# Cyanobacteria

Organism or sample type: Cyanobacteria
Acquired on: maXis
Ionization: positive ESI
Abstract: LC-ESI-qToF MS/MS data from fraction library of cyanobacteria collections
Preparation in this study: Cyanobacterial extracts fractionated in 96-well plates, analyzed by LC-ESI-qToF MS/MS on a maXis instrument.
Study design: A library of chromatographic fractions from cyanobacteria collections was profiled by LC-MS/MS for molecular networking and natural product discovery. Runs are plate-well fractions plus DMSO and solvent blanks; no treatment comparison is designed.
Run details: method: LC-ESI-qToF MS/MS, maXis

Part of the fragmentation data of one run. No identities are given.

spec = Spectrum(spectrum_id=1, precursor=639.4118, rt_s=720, peaks=[(133.0892,5),(183.0933,4),(265.1576,5),(287.1484,4),(362.9197,5),(375.1966,4),(379.1909,23),(395.1835,15),(396.1808,5),(399.2686,5),(413.8717,4),(425.3276,6),(443.2445,4),(504.4161,5),(545.5135,5),(569.3121,4),(575.4072,5),(577.8593,5),(591.4103,4),(592.2979,5),(594.9393,4),(601.2474,4),(603.4087,6),(609.3984,8),(637.4026,42),(637.5707,4),(639.4048,100)])

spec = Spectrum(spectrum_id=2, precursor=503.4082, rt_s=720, peaks=[(185.8831,4),(210.1163,5),(235.2047,4),(242.1629,4),(243.1271,4),(245.0519,4),(252.8680,4),(265.9684,5),(307.3105,4),(381.1975,3),(421.2451,5),(429.2153,4),(437.2357,11),(438.2357,6),(439.2482,4),(457.2879,6),(459.2142,4),(460.2148,4),(468.2857,5),(474.2005,6),(500.2943,4),(500.3432,5),(500.5152,3),(501.2251,4),(501.2766,3),(501.3320,5),(501.5197,7),(503.4042,100)])

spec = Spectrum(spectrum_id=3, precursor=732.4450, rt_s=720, peaks=[(226.9557,19),(249.9112,12),(254.2466,11),(269.1458,10),(354.2365,10),(362.9277,13),(396.2145,10),(401.9375,9),(422.8764,9),(430.9100,27),(483.2975,11),(495.2728,13),(508.4516,10),(551.3300,11),(552.3336,10),(566.8789,9),(594.3957,12),(594.9101,9),(662.4325,13),(663.4321,21),(664.4528,100),(665.4600,49),(666.4499,10),(686.4291,16),(687.4385,36),(688.4413,21),(689.4352,16),(728.4611,35),(728.9875,11),(729.4617,24),(729.5784,14),(729.6372,19),(730.3571,12),(730.4295,10),(730.5807,16),(732.4398,48)])

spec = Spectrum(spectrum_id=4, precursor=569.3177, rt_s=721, peaks=[(108.0808,7),(158.9624,19),(166.0938,8),(183.1417,7),(209.0358,7),(226.9464,15),(227.1967,7),(265.2029,8),(265.9587,7),(282.3108,26),(295.2715,9),(295.9354,6),(301.1963,7),(305.1511,8),(311.3079,6),(329.2184,6),(347.1698,8),(362.9216,15),(399.3123,6),(430.9187,10),(432.9095,7),(438.2513,9),(466.5473,6),(495.3695,8),(503.4037,12),(505.0197,7),(520.5911,7),(522.4910,7),(523.5333,7),(553.4306,7),(566.3871,11),(566.6060,8),(567.2469,7),(567.3015,7),(567.6574,12),(569.3117,100)])

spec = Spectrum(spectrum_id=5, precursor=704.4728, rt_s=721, peaks=[(158.9623,3),(226.9505,17),(227.1985,5),(255.2291,6),(256.2324,4),(265.9586,3),(283.2574,7),(318.2535,3),(362.9294,4),(418.7609,3),(430.9106,7),(495.2628,16),(496.2553,4),(551.3270,30),(552.3271,7),(566.8920,6),(566.9782,3),(607.3918,29),(608.3906,10),(635.4488,3),(637.4084,8),(638.4036,3),(639.4144,3),(661.6098,3),(663.4529,31),(663.6386,3),(664.4524,22),(666.9518,3),(671.3672,3),(700.9098,3),(701.4035,3),(701.5618,3),(701.9738,9),(702.4920,6),(702.6128,4),(704.4678,100)])

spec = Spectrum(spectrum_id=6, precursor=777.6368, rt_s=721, peaks=[(113.0742,4),(122.0937,3),(158.9646,3),(203.1443,3),(226.9596,3),(227.1984,7),(255.2265,8),(256.2306,3),(260.1161,3),(299.1267,4),(362.9247,4),(379.1892,5),(416.3127,4),(429.3719,3),(469.9236,3),(494.5609,3),(507.3346,4),(520.6318,3),(522.5877,6),(523.4193,3),(528.4492,3),(551.4002,3),(620.4151,3),(638.3973,3),(640.4947,3),(707.4753,3),(739.4806,3),(773.4965,4),(774.4789,4),(774.6631,5),(774.8806,8),(775.5338,5),(775.6443,5),(775.8808,10),(775.9932,3),(777.6301,100)])

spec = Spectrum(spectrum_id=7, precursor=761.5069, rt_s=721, peaks=[(159.0997,8),(227.2000,20),(260.0808,8),(304.2651,11),(306.2158,8),(353.3042,9),(394.2179,8),(409.1961,8),(413.2644,8),(419.2213,8),(428.1932,8),(463.2428,9),(481.3479,8),(495.5864,11),(514.3881,8),(522.5977,9),(621.4166,18),(626.8400,8),(669.5377,8),(675.2198,8),(690.4348,8),(691.4545,9),(719.5428,9),(726.4845,22),(726.9593,17),(729.4051,10),(757.5291,9),(757.5750,13),(757.6534,8),(758.4906,12),(758.9716,10),(759.3888,8),(759.4447,18),(759.5328,21),(759.9433,9),(761.4993,100)])

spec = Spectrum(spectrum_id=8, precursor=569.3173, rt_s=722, peaks=[(158.9616,14),(165.0130,7),(200.9575,6),(207.1781,7),(226.9496,29),(235.8277,6),(240.2803,8),(243.0805,6),(257.1043,7),(265.9554,10),(266.9723,6),(267.2650,7),(270.2799,7),(285.2821,6),(294.1917,7),(294.9343,6),(298.1649,7),(300.9783,7),(322.3498,7),(362.9221,15),(363.9326,8),(430.9117,15),(499.2485,7),(505.4088,12),(510.5597,16),(520.5682,7),(553.3929,11),(554.3719,6),(566.3365,10),(566.3715,9),(566.4123,10),(566.6210,12),(567.3629,6),(567.4453,6),(567.6279,9),(569.3101,100)])

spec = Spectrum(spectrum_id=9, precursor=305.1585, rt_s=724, peaks=[(129.9828,3),(173.0787,3),(214.9067,4),(220.1966,5),(254.9837,4),(258.1014,4),(259.0808,4),(263.1588,4),(303.1073,11),(303.1403,7),(305.1550,100)])

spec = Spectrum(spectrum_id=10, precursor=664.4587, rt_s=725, peaks=[(111.1167,3),(130.1689,3),(136.0614,6),(158.9629,4),(226.9518,10),(227.0777,3),(231.0842,3),(308.2502,3),(329.2332,3),(331.2316,4),(363.9370,3),(365.1721,4),(379.1904,5),(383.1340,3),(409.1766,3),(420.2148,4),(438.2251,9),(439.2045,5),(460.8777,3),(495.2755,7),(519.4390,3),(593.3690,4),(596.4216,3),(600.4920,3),(607.3960,4),(619.4258,3),(620.4318,13),(621.4106,4),(622.4280,6),(631.4012,3),(660.9478,4),(661.3702,4),(662.4433,6),(662.6096,3),(662.7637,5),(664.4550,100)])

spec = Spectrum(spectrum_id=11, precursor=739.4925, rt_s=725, peaks=[(226.9489,23),(227.2013,7),(228.2008,5),(273.1905,6),(309.2735,8),(312.3310,5),(362.9240,8),(402.3372,5),(451.4269,8),(469.5620,5),(469.9287,5),(469.9589,5),(512.4813,5),(605.4917,10),(607.3884,11),(607.5161,5),(609.3914,6),(633.4351,6),(634.3553,6),(637.4118,5),(639.4032,5),(671.4921,6),(704.4649,9),(704.9625,9),(705.4610,6),(706.4334,8),(725.6270,5),(734.1172,5),(735.4825,6),(736.5184,5),(736.7836,5),(737.0157,28),(737.5079,17),(737.5972,9),(737.7011,5),(739.4892,100)])

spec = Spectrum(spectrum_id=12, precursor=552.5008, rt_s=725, peaks=[(113.0574,16),(123.1010,17),(125.1277,14),(129.9873,17),(156.0768,22),(165.1232,15),(213.9479,16),(217.1915,43),(226.2477,15),(232.0897,16),(235.0921,16),(235.2057,19),(255.2858,14),(265.9720,20),(270.3295,18),(282.3178,17),(284.2917,15),(287.1425,15),(322.1967,14),(333.3158,14),(426.2234,15),(426.2645,15),(465.2470,15),(481.2634,38),(485.3174,15),(492.5484,20),(493.3124,14),(493.5428,37),(501.9255,16),(508.5562,18),(520.5753,15),(534.6053,17),(550.5352,15),(550.5876,30),(550.6202,100),(552.4974,89)])
